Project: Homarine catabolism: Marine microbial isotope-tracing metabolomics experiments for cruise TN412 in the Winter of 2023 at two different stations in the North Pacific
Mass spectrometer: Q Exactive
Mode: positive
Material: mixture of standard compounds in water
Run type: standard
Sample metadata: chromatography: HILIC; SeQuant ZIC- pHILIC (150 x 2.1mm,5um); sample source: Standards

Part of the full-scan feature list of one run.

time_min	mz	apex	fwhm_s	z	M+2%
0.07	181.159	5.1e4	5	-	-
0.10	236.074	9.2e4	4	-	-
0.10	101.071	9.1e4	5	-	-
0.10	136.971	6.0e4	9	-	-
0.10	110.072	4.3e4	6	-	-
0.12	172.097	9.7e4	6	-	-
0.12	174.113	8.4e4	7	-	-
0.12	90.056	6.6e4	6	-	-
0.12	112.051	4.2e4	10	-	-
0.12	118.123	3.8e4	8	-	-
0.12	117.066	2.8e4	19	-	-
0.13	466.199	7.0e4	4	-	-
0.13	168.026	3.4e4	16	-	-
0.13	73.533	3.1e4	9	-	-
0.15	382.130	7.4e4	30	-	-
0.15	270.148	6.9e4	32	-	-
0.15	66.034	5.4e4	6	-	-
0.15	138.969	5.2e4	11	-	-
0.15	397.141	4.1e4	8	-	-
0.15	127.075	2.7e4	10	-	-
0.16	363.088	9.3e4	16	-	-
0.18	407.151	6.5e4	32	-	-
0.18	408.146	5.9e4	11	-	-
0.18	304.248	2.1e4	29	-	-
0.18	177.055	2.1e4	6	-	-
0.20	108.081	7.5e4	10	-	-
0.20	62.982	7.4e4	45	-	-
0.21	112.421	2.5e4	13	-	-
0.23	66.035	5.2e4	24	-	-
0.24	136.112	3.2e4	21	-	-
0.24	117.102	2.7e4	20	-	-
0.26	130.065	2.3e4	25	-	-
0.28	192.945	2.3e4	13	-	-
0.28	131.107	2.2e4	22	-	-
0.31	94.546	4.9e4	23	-	-
0.31	147.102	2.7e4	28	-	-
0.31	235.081	2.7e4	33	-	-
0.32	107.967	7.2e4	32	-	-
0.32	120.972	4.9e4	45	-	-
0.32	251.985	2.5e4	22	-	-
0.32	318.028	2.3e4	10	-	-
0.36	258.157	2.7e4	16	-	-
0.36	156.991	2.6e4	20	-	-
0.36	117.111	2.3e4	7	-	-
0.36	64.017	2.3e4	28	-	-
0.36	96.045	2.2e4	18	-	-
0.36	239.149	2.1e4	10	-	-
0.37	149.014	3.6e4	39	-	-
0.37	141.984	2.6e4	27	-	-
0.39	186.944	6.6e4	64	-	-
0.39	139.988	4.7e4	69	-	-
0.39	158.154	2.8e4	45	-	-
0.39	324.217	2.4e4	7	-	-
0.40	88.113	1.0e5	91	-	-
0.40	166.065	5.8e4	45	-	-
0.40	436.342	5.0e4	44	-	-
0.40	199.049	3.0e4	30	-	-
0.40	231.929	3.0e4	44	-	-
0.40	144.081	2.8e4	24	-	-
0.40	136.076	2.8e4	28	-	-
0.40	213.065	2.8e4	29	-	-
0.40	213.094	2.6e4	6	-	-
0.40	167.107	2.0e4	16	-	-
0.42	325.081	7.6e4	30	-	-
0.42	106.053	2.8e4	10	-	-
0.42	234.918	2.5e4	33	-	-
0.42	172.153	2.3e4	19	-	-
0.42	141.114	2.0e4	11	-	-
0.44	191.937	3.1e4	18	-	-
0.44	112.175	2.8e4	13	-	-
0.44	73.533	2.3e4	9	-	-
0.44	158.097	2.3e4	9	-	-
0.47	81.045	8.9e4	27	-	-
0.47	394.190	2.8e4	23	-	-
0.48	521.359	5.5e4	76	-	-
0.48	125.096	2.4e4	11	-	-
0.48	102.055	2.3e4	31	-	-
0.50	433.255	2.4e4	15	-	-
0.50	193.095	2.3e4	26	-	-
0.51	139.018	4.2e4	49	-	-
0.51	241.060	3.0e4	48	-	-
0.51	123.117	2.5e4	12	-	-
0.51	708.512	2.1e4	24	-	-
0.53	312.229	4.5e4	66	-	-
0.55	97.065	2.5e4	48	-	-
0.56	226.937	2.3e4	27	-	-
0.58	258.157	2.7e4	11	-	-
0.58	193.002	2.3e4	11	-	-
0.58	106.053	2.0e4	6	-	-
0.59	112.421	2.9e4	18	-	-
0.61	286.213	5.3e4	78	-	-
0.61	165.068	4.5e4	17	-	-
0.61	144.138	2.7e4	10	-	-
0.61	117.102	2.5e4	17	-	-
0.61	151.112	2.3e4	7	-	-
0.61	262.144	2.2e4	8	-	-
0.62	144.928	7.5e4	50	-	-
0.62	143.049	2.8e4	40	-	-
0.62	211.108	2.5e4	38	-	-
0.62	117.066	2.3e4	11	-	-
0.65	112.175	3.7e4	5	-	-
0.65	112.051	2.6e4	13	-	-
0.67	273.127	2.4e4	10	-	-
0.68	286.117	4.9e4	45	-	-
0.68	315.301	3.1e4	83	-	-
0.70	94.547	4.5e4	14	-	-
0.70	112.421	3.3e4	7	-	-
0.70	109.076	2.9e4	14	-	-
0.70	126.128	2.3e4	13	-	-
0.70	431.385	2.2e4	28	-	-
0.70	398.994	2.2e4	19	-	-
0.71	492.324	3.6e4	63	-	-
0.73	96.045	3.8e4	6	-	-
0.73	125.082	2.5e4	5	-	-
0.73	155.107	2.3e4	19	-	-
0.73	103.095	2.3e4	7	-	-
0.73	127.087	2.1e4	6	-	-
0.76	112.200	2.4e4	25	-	-
0.76	64.017	2.4e4	5	-	-
0.78	239.149	2.3e4	18	-	-
0.78	433.255	2.3e4	16	-	-
0.79	123.117	3.0e4	8	-	-
0.79	140.082	2.8e4	16	-	-
0.79	111.067	2.6e4	15	-	-
0.79	136.112	2.4e4	6	-	-
0.79	125.090	2.1e4	27	-	-
0.81	105.074	3.2e4	26	-	-
0.81	207.018	2.2e4	26	-	-
0.82	285.181	2.7e4	66	-	-
0.82	156.991	2.3e4	7	-	-
0.87	97.040	2.3e4	14	-	-
0.87	172.153	2.1e4	30	-	-
0.87	112.050	2.1e4	15	-	-
0.88	310.061	3.5e4	40	-	-
0.88	111.117	2.4e4	13	-	-
0.88	131.107	2.1e4	7	-	-
0.88	363.088	2.1e4	4	-	-
0.90	233.112	3.1e4	41	-	-
0.91	324.217	3.2e4	6	-	-
0.91	117.091	2.5e4	5	-	-
0.91	193.002	2.2e4	8	-	-
0.93	110.072	1.0e5	6	-	-
0.93	117.066	4.1e4	16	-	-
0.93	127.087	3.8e4	16	-	-
0.93	109.076	3.0e4	10	-	-
0.93	164.136	2.8e4	28	-	-
0.93	104.037	2.4e4	42	-	-
0.94	116.071	2.8e4	36	-	-
0.94	262.144	2.3e4	9	-	-
0.94	125.096	2.2e4	5	-	-
0.96	230.140	2.3e4	11	-	-
0.96	239.149	2.3e4	14	-	-
0.98	256.166	2.2e4	11	-	-
0.99	211.108	2.4e4	10	-	-
1.01	313.996	2.5e4	9	-	-
1.01	256.059	2.4e4	9	-	-
1.01	156.991	2.1e4	12	-	-
1.02	142.123	2.8e4	18	-	-
1.02	166.144	2.5e4	29	-	-
1.05	226.180	2.9e4	14	-	-
1.05	226.053	2.1e4	11	-	-
1.07	240.170	2.4e4	6	-	-
1.08	177.055	2.2e4	12	-	-
1.10	199.049	2.7e4	17	-	-
1.10	433.255	2.7e4	13	-	-
1.10	112.201	2.3e4	6	-	-
1.10	273.253	2.1e4	12	-	-
1.11	329.280	4.1e4	91	-	-
1.11	112.050	2.6e4	6	-	-
1.11	136.112	2.3e4	7	-	-
1.11	141.114	2.1e4	7	-	-
1.13	112.421	4.6e4	14	-	-
1.13	152.047	3.6e4	30	-	-
1.13	157.097	2.2e4	33	-	-
1.14	212.033	4.4e4	62	-	-
1.14	112.175	2.9e4	10	-	-
1.16	143.107	2.6e4	9	-	-
1.16	181.122	2.1e4	7	-	-
1.18	142.052	2.1e4	6	-	-
1.19	213.094	3.6e4	15	-	-
1.19	168.069	2.3e4	25	-	-
1.19	104.037	2.3e4	13	-	-
1.21	95.050	5.4e4	38	-	-
1.21	431.384	2.5e4	12	-	-
1.21	73.533	2.3e4	14	-	-
1.22	239.149	2.2e4	17	-	-
1.24	398.994	2.5e4	33	-	-
1.24	97.065	2.3e4	14	-	-
1.27	94.547	3.2e4	6	-	-
1.27	143.049	2.4e4	51	-	-
1.27	96.045	2.3e4	16	-	-
1.28	324.217	2.9e4	33	-	-
1.31	391.073	3.5e4	6	-	-
1.31	415.212	2.2e4	11	-	-
1.31	708.511	2.2e4	10	-	-
1.31	123.965	2.1e4	7	-	-
1.33	112.200	2.6e4	26	-	-
1.34	335.011	2.6e4	5	-	-
1.34	73.085	2.2e4	18	-	-
1.36	460.269	5.4e4	31	-	-
